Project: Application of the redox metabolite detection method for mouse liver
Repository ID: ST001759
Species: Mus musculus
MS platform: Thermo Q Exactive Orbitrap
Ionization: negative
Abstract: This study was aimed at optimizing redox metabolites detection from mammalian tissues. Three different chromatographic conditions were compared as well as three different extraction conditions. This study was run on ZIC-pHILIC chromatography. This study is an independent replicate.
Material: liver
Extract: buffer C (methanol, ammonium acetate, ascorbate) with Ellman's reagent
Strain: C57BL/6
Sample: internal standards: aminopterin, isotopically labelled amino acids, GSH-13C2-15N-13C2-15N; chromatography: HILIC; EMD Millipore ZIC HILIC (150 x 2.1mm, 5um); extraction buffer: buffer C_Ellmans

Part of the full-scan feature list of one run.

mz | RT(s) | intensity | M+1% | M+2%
788.737 | 1169 | 4.0e4 | - | -
409.868 | 1170 | 4.5e4 | - | -
306.985 | 1171 | 1.1e5 | - | -
416.947 | 1171 | 8.5e4 | - | -
257.981 | 1171 | 6.3e4 | - | -
364.991 | 1171 | 4.4e4 | - | -
629.787 | 1172 | 4.2e4 | - | -
560.317 | 1172 | 3.8e4 | - | -
609.791 | 1174 | 5.1e4 | - | -
506.832 | 1175 | 4.1e5 | - | -
559.816 | 1175 | 2.0e5 | 12 | -
306.986 | 1175 | 1.2e5 | - | -
96.978 | 1175 | 6.9e4 | - | -
229.935 | 1175 | 5.3e4 | - | -
134.986 | 1175 | 5.2e4 | - | -
335.900 | 1175 | 4.9e4 | - | -
364.991 | 1175 | 3.9e4 | - | -
526.828 | 1176 | 4.0e4 | - | -
348.388 | 1176 | 7.9e4 | 56 | -
579.812 | 1176 | 7.6e4 | - | -
633.297 | 1176 | 5.5e4 | - | -
314.900 | 1176 | 4.0e4 | - | -
772.749 | 1176 | 3.7e4 | - | -
652.792 | 1178 | 8.7e4 | - | -
802.740 | 1178 | 6.3e4 | - | -
758.759 | 1178 | 5.7e4 | - | -
715.756 | 1178 | 5.0e4 | 43 | -
306.985 | 1179 | 1.5e5 | - | -
416.947 | 1179 | 1.4e5 | - | -
257.981 | 1179 | 7.7e4 | - | -
364.991 | 1179 | 6.3e4 | - | -
456.940 | 1179 | 5.6e4 | - | -
503.055 | 1179 | 5.4e4 | - | -
343.967 | 1179 | 4.1e4 | - | -
719.767 | 1179 | 4.6e4 | - | -
930.694 | 1181 | 3.1e5 | - | -
771.748 | 1181 | 1.9e5 | - | -
897.709 | 1181 | 1.1e5 | 25 | -
96.988 | 1181 | 9.8e4 | - | -
944.027 | 1181 | 4.2e4 | - | -
